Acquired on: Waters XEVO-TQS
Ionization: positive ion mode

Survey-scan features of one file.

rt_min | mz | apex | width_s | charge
6.30 | 788.179 | 1.3e8 | 16 | -
6.30 | 788.115 | 1.3e8 | 10 | -
6.30 | 787.923 | 1.3e8 | 8 | -
6.30 | 447.833 | 1.3e8 | 8 | -
6.30 | 447.769 | 1.3e8 | 8 | -
6.30 | 447.705 | 1.3e8 | 8 | -
6.30 | 447.064 | 1.3e8 | 8 | -
6.30 | 447.000 | 1.3e8 | 8 | -
6.30 | 446.936 | 1.3e8 | 8 | -
6.30 | 446.872 | 1.3e8 | 8 | -
6.30 | 491.050 | 1.3e8 | 8 | -
6.30 | 490.986 | 1.3e8 | 8 | -
6.30 | 490.922 | 1.3e8 | 8 | -
6.30 | 490.858 | 1.3e8 | 8 | -
6.30 | 469.922 | 1.3e8 | 8 | -
6.30 | 469.858 | 1.3e8 | 8 | -
6.30 | 469.794 | 1.3e8 | 8 | -
6.30 | 469.730 | 1.3e8 | 8 | -
6.30 | 469.666 | 1.3e8 | 8 | -
6.30 | 469.602 | 1.3e8 | 8 | -
6.30 | 469.218 | 1.3e8 | 8 | -
6.30 | 469.154 | 1.3e8 | 8 | -
6.30 | 469.090 | 1.3e8 | 8 | -
6.30 | 469.026 | 1.3e8 | 8 | -
6.30 | 468.962 | 1.3e8 | 8 | -
6.30 | 468.898 | 1.3e8 | 8 | -
6.30 | 491.114 | 1.3e8 | 8 | -
6.30 | 789.779 | 1.3e8 | 8 | -
6.30 | 789.715 | 1.3e8 | 8 | -
6.30 | 789.651 | 1.3e8 | 8 | -
6.30 | 788.563 | 1.3e8 | 10 | -
6.30 | 788.499 | 1.3e8 | 14 | -
6.30 | 788.435 | 1.3e8 | 10 | -
6.30 | 745.669 | 1.3e8 | 8 | -
6.30 | 744.581 | 1.3e8 | 16 | -
6.30 | 744.453 | 1.3e8 | 14 | -
6.30 | 744.389 | 1.3e8 | 16 | -
6.30 | 744.325 | 1.3e8 | 14 | -
6.30 | 744.261 | 1.3e8 | 14 | -
6.30 | 744.069 | 1.3e8 | 12 | -
6.30 | 701.495 | 1.3e8 | 8 | -
6.30 | 833.761 | 1.3e8 | 8 | -
6.30 | 833.697 | 1.3e8 | 8 | -
6.30 | 833.633 | 1.3e8 | 8 | -
6.30 | 833.569 | 1.3e8 | 8 | -
6.30 | 833.505 | 1.3e8 | 8 | -
6.30 | 833.441 | 1.3e8 | 8 | -
6.30 | 557.636 | 1.3e8 | 6 | -
6.30 | 557.572 | 1.3e8 | 6 | -
6.30 | 557.508 | 1.3e8 | 6 | -
6.30 | 557.444 | 1.3e8 | 6 | -
6.30 | 557.380 | 1.3e8 | 6 | -
6.30 | 557.316 | 1.3e8 | 6 | -
6.30 | 557.252 | 1.3e8 | 6 | -
6.30 | 833.377 | 1.3e8 | 8 | -
6.30 | 832.545 | 1.3e8 | 14 | -
6.30 | 832.481 | 1.3e8 | 8 | -
6.30 | 832.417 | 1.3e8 | 8 | -
6.30 | 535.804 | 1.3e8 | 8 | -
6.30 | 535.740 | 1.3e8 | 8 | -
6.30 | 832.353 | 1.3e8 | 10 | -
6.30 | 535.676 | 1.3e8 | 8 | -
6.30 | 535.612 | 1.3e8 | 8 | -
6.30 | 832.288 | 1.3e8 | 8 | -
6.30 | 535.548 | 1.3e8 | 8 | -
6.30 | 832.224 | 1.3e8 | 8 | -
6.30 | 832.161 | 1.3e8 | 8 | -
6.30 | 832.096 | 1.3e8 | 8 | -
6.30 | 832.032 | 1.3e8 | 8 | -
6.30 | 535.484 | 1.3e8 | 8 | -
6.30 | 535.420 | 1.3e8 | 8 | -
6.30 | 535.356 | 1.3e8 | 8 | -
6.30 | 535.292 | 1.3e8 | 8 | -
6.30 | 833.313 | 1.3e8 | 8 | -
6.30 | 833.249 | 1.3e8 | 8 | -
6.30 | 833.185 | 1.3e8 | 8 | -
6.30 | 833.121 | 1.3e8 | 8 | -
6.30 | 833.057 | 1.3e8 | 8 | -
6.30 | 832.993 | 1.3e8 | 8 | -
6.30 | 832.929 | 1.3e8 | 8 | -
6.30 | 832.865 | 1.3e8 | 8 | -
6.30 | 832.801 | 1.3e8 | 8 | -
6.30 | 832.737 | 1.3e8 | 8 | -
6.30 | 832.673 | 1.3e8 | 8 | -
6.30 | 832.609 | 1.3e8 | 8 | -
6.30 | 491.178 | 1.3e8 | 8 | -
6.30 | 513.715 | 1.3e8 | 8 | -
6.30 | 513.651 | 1.3e8 | 8 | -
6.30 | 513.587 | 1.3e8 | 8 | -
6.30 | 513.523 | 1.3e8 | 8 | -
6.30 | 513.459 | 1.3e8 | 8 | -
6.30 | 513.395 | 1.3e8 | 8 | -
6.30 | 513.331 | 1.3e8 | 8 | -
6.30 | 513.267 | 1.3e8 | 8 | -
6.30 | 513.203 | 1.3e8 | 8 | -
6.30 | 513.139 | 1.3e8 | 8 | -
6.30 | 513.075 | 1.3e8 | 8 | -
6.30 | 513.011 | 1.3e8 | 8 | -
6.30 | 512.947 | 1.3e8 | 8 | -
6.30 | 513.779 | 1.3e8 | 8 | -
6.30 | 513.972 | 1.3e8 | 8 | -
6.30 | 513.907 | 1.3e8 | 8 | -
6.30 | 513.843 | 1.3e8 | 8 | -
6.30 | 492.011 | 1.3e8 | 8 | -
6.30 | 491.947 | 1.3e8 | 8 | -
6.30 | 491.883 | 1.3e8 | 8 | -
6.30 | 491.819 | 1.3e8 | 8 | -
6.30 | 491.755 | 1.3e8 | 8 | -
6.30 | 491.691 | 1.3e8 | 8 | -
6.30 | 491.627 | 1.3e8 | 8 | -
6.30 | 491.563 | 1.3e8 | 12 | -
6.30 | 491.499 | 1.3e8 | 8 | -
6.30 | 491.435 | 1.3e8 | 8 | -
6.30 | 491.371 | 1.3e8 | 8 | -
6.30 | 491.307 | 1.3e8 | 14 | -
6.30 | 491.243 | 1.3e8 | 14 | -
6.30 | 831.968 | 1.3e8 | 8 | -
6.30 | 535.036 | 1.3e8 | 8 | -
6.30 | 535.100 | 1.3e8 | 8 | -
6.30 | 535.164 | 1.3e8 | 8 | -
6.30 | 535.228 | 1.3e8 | 8 | -
6.30 | 514.036 | 1.3e8 | 8 | -
6.30 | 535.868 | 1.3e8 | 8 | -
6.30 | 468.833 | 1.3e8 | 8 | -
6.30 | 535.932 | 1.3e8 | 8 | -
6.30 | 534.972 | 1.3e8 | 6 | -
6.30 | 512.883 | 1.3e8 | 8 | -
6.30 | 535.996 | 1.3e8 | 6 | -
6.30 | 469.986 | 1.3e8 | 8 | -
6.30 | 470.050 | 1.3e8 | 8 | -
6.30 | 789.843 | 1.3e8 | 8 | -
6.30 | 743.876 | 1.3e8 | 8 | -
6.30 | 447.897 | 1.3e8 | 8 | -
6.30 | 447.961 | 1.3e8 | 8 | -
6.30 | 492.075 | 1.3e8 | 8 | -
6.30 | 492.139 | 1.3e8 | 8 | -
6.30 | 557.764 | 1.3e8 | 6 | -
6.30 | 701.559 | 1.3e8 | 8 | -
6.30 | 745.733 | 1.3e8 | 8 | -
6.30 | 534.908 | 1.3e8 | 8 | -
6.30 | 446.808 | 1.3e8 | 8 | -
6.30 | 557.700 | 1.3e8 | 6 | -
6.30 | 514.100 | 1.3e8 | 8 | -
6.30 | 557.828 | 1.3e8 | 6 | -
6.30 | 833.825 | 1.3e8 | 8 | -
6.30 | 557.124 | 1.3e8 | 6 | -
6.30 | 557.188 | 1.3e8 | 6 | -
6.30 | 448.025 | 1.3e8 | 8 | -
6.30 | 557.956 | 1.3e8 | 6 | -
6.30 | 579.532 | 1.3e8 | 6 | -
6.30 | 701.623 | 1.3e8 | 8 | -
6.30 | 490.794 | 1.3e8 | 8 | -
6.30 | 579.404 | 1.3e8 | 6 | -
6.30 | 790.099 | 1.2e8 | 8 | -
6.30 | 833.889 | 1.2e8 | 8 | -
6.30 | 470.114 | 1.2e8 | 8 | -
6.30 | 579.468 | 1.2e8 | 6 | -
6.30 | 579.340 | 1.2e8 | 6 | -
6.30 | 557.892 | 1.2e8 | 6 | -
6.30 | 468.769 | 1.2e8 | 8 | -
6.30 | 579.596 | 1.2e8 | 6 | -
6.30 | 492.203 | 1.2e8 | 8 | -
6.30 | 789.971 | 1.2e8 | 8 | -
6.30 | 514.164 | 1.2e8 | 8 | -
6.30 | 557.060 | 1.2e8 | 6 | -
6.30 | 579.660 | 1.2e8 | 6 | -
6.30 | 745.797 | 1.2e8 | 8 | -
6.30 | 558.020 | 1.2e8 | 6 | -
6.30 | 790.163 | 1.2e8 | 8 | -
6.30 | 701.687 | 1.2e8 | 8 | -
6.30 | 833.953 | 1.2e8 | 8 | -
6.30 | 556.996 | 1.2e8 | 6 | -
6.30 | 448.089 | 1.1e8 | 8 | -
6.30 | 787.858 | 1.1e8 | 8 | -
6.30 | 834.209 | 1.1e8 | 8 | -
6.30 | 790.035 | 1.1e8 | 8 | -
6.30 | 470.178 | 1.1e8 | 8 | -
6.30 | 834.145 | 1.1e8 | 8 | -
6.30 | 512.819 | 1.1e8 | 8 | -
6.30 | 579.276 | 1.1e8 | 6 | -
6.30 | 514.228 | 1.1e8 | 8 | -
6.30 | 492.267 | 1.1e8 | 8 | -
6.30 | 446.744 | 1.1e8 | 8 | -
6.30 | 834.273 | 1.1e8 | 8 | -
6.61 | 359.282 | 1.3e8 | 171 | -
6.61 | 359.218 | 1.3e8 | 175 | -
6.61 | 359.154 | 1.3e8 | 175 | -
6.61 | 359.089 | 1.3e8 | 175 | -
6.61 | 359.025 | 1.3e8 | 181 | -
6.61 | 358.961 | 1.3e8 | 175 | -
6.61 | 358.897 | 1.3e8 | 175 | -
6.61 | 358.833 | 1.3e8 | 179 | -
6.61 | 358.769 | 1.3e8 | 175 | -
6.61 | 358.705 | 1.3e8 | 175 | -
6.61 | 358.641 | 1.3e8 | 175 | -
6.61 | 358.577 | 1.3e8 | 175 | -
6.61 | 358.513 | 1.3e8 | 171 | -
6.61 | 116.266 | 1.3e8 | 8 | -
6.61 | 116.330 | 1.3e8 | 8 | -
6.61 | 116.202 | 1.3e8 | 8 | -
